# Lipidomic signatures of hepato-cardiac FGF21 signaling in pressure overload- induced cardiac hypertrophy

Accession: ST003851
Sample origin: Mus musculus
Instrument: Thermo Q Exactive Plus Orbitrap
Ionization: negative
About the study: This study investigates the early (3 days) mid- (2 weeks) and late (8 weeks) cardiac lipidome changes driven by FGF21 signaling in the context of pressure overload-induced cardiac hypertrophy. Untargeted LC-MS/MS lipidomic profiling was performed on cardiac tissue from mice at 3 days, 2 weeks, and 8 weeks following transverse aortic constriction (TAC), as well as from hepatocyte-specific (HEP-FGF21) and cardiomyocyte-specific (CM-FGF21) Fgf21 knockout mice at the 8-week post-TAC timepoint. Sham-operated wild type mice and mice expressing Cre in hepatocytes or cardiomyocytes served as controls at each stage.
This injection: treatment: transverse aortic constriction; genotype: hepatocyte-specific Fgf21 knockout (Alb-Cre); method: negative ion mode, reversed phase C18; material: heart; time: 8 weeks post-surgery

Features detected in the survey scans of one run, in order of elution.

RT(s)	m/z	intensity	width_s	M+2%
1073	158.892	2.0e5	12	-
1074	230.988	6.4e4	2	-
1076	383.015	9.6e4	51	-
1076	218.877	9.0e4	11	-
1076	152.885	8.9e4	100	-
1076	263.011	5.9e4	9	-
1077	150.888	2.0e5	124	-
1077	199.850	9.6e4	5	-
1077	381.020	8.3e4	144	-
1077	603.048	6.5e4	60	-
1077	230.988	6.4e4	8	-
1078	176.858	3.1e5	72	-
1079	571.041	6.9e4	21	-
1081	300.992	6.9e4	155	-
1082	199.850	9.5e4	13	-
1082	843.593	8.9e4	123	-
1082	220.984	7.0e4	181	-
1082	691.042	5.9e4	9	-
1082	158.892	1.9e5	3	-
1082	242.176	7.5e4	134	-
1085	158.892	2.2e5	4	-
1085	317.007	6.1e4	38	-
1086	308.998	8.7e4	96	-
1086	651.029	5.8e4	16	-
1086	391.002	6.4e4	62	-
1088	525.019	6.3e4	48	-
1088	212.997	7.6e4	9	-
1089	160.841	7.8e4	113	-
1089	169.007	6.4e4	109	-
1089	264.991	7.3e4	150	-
1090	365.025	8.2e4	137	-
1090	645.327	5.8e4	10	-
1091	395.035	5.8e4	10	-
1091	158.892	1.9e5	30	-
1091	573.057	6.1e4	45	-
1092	617.064	6.6e4	7	-
1092	429.037	6.5e4	128	-
1092	681.039	5.8e4	5	-
1092	503.016	7.2e4	7	-
1092	615.046	6.7e4	226	-
